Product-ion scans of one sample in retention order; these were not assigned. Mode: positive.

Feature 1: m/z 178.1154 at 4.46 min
[peak 119.0499 999, peak 128.9496 247, peak 155.9708 493]

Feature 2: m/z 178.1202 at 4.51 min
[peak 119.0472 224, peak 122.0600 83, peak 128.9514 55, peak 135.9769 86, peak 137.9758 86, peak 154.9376 71, peak 165.0042 83, peak 178.1218 999]

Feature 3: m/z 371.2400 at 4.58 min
[peak 83.0852 75, peak 133.0343 47, peak 136.9214 49, peak 151.0661 88, peak 171.1120 47, peak 212.9140 67, peak 221.1858 67, peak 253.0662 52, peak 267.9333 75, peak 275.1199 44, peak 298.9869 65, peak 299.0152 83, peak 319.0512 78, peak 345.9428 80, peak 349.8235 62, peak 368.7390 62, peak 369.3012 57, peak 371.2432 999]

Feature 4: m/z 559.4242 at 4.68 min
[peak 110.0972 522, peak 117.0904 671, peak 124.9309 507, peak 157.0183 418, peak 188.0688 343, peak 193.1611 343, peak 287.1521 343, peak 291.0656 298, peak 345.3111 447, peak 367.1616 328, peak 383.2494 477, peak 413.0371 403, peak 484.3459 388, peak 503.8967 447, peak 505.3276 328, peak 524.7809 313, peak 531.0172 358, peak 539.1954 477, peak 541.3833 999, peak 542.9864 388, peak 544.4009 462, peak 559.4244 388]

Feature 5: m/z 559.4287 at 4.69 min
[peak 117.0918 791, peak 118.0923 337, peak 173.0759 389, peak 175.1232 376, peak 179.0130 467, peak 197.0212 285, peak 205.0866 247, peak 231.0668 402, peak 233.1769 739, peak 291.2061 285, peak 292.2289 415, peak 325.9066 285, peak 357.0195 324, peak 367.2636 311, peak 382.9726 311, peak 437.0271 298, peak 497.1944 428, peak 502.9825 272, peak 506.7847 480, peak 541.3928 999, peak 551.8961 272, peak 557.0402 324]

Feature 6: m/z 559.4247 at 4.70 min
[peak 117.0901 574, peak 121.1033 173, peak 163.0293 220, peak 174.0552 197, peak 175.1352 786, peak 233.0137 134, peak 251.1831 181, peak 284.1710 197, peak 286.8444 173, peak 331.2149 181, peak 348.8602 204, peak 356.9604 157, peak 392.8763 150, peak 428.8510 126, peak 490.0056 173, peak 511.3619 197, peak 541.2305 307, peak 541.3462 267, peak 541.3890 999, peak 542.4277 236, peak 552.9895 150, peak 555.0654 252]

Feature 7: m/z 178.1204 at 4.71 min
[peak 119.0489 285, peak 134.9988 82, peak 136.9309 70, peak 149.0081 95, peak 149.0257 95, peak 153.9744 66, peak 154.9437 57, peak 163.9936 104, peak 172.9493 139, peak 178.1218 999]

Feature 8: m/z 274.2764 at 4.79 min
[peak 131.0507 44, peak 135.0025 70, peak 186.0556 63, peak 217.0689 39, peak 247.0929 51, peak 256.2742 109, peak 274.2768 999]

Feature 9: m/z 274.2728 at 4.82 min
[peak 102.0895 68, peak 143.1077 56, peak 166.9087 44, peak 186.1826 54, peak 188.9266 44, peak 195.8867 51, peak 238.8367 51, peak 254.2418 68, peak 256.2660 115, peak 260.9668 58, peak 274.2764 999]

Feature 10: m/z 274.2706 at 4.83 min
[peak 180.9958 50, peak 239.2012 56, peak 252.9605 43, peak 274.2732 999]

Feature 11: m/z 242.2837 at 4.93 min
[peak 85.0996 60, peak 89.0568 85, peak 125.9830 63, peak 204.1064 107, peak 236.0351 47, peak 242.2805 999]

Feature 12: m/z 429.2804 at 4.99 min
[peak 95.0870 96, peak 186.9987 57, peak 252.1003 86, peak 261.9993 51, peak 278.9876 112, peak 299.0472 70, peak 307.2237 51, peak 427.2755 77, peak 429.2785 999]

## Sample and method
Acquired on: maXis
Study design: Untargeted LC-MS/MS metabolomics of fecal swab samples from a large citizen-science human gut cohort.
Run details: run type: blank
Data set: AmericanGut3K dataset
MassIVE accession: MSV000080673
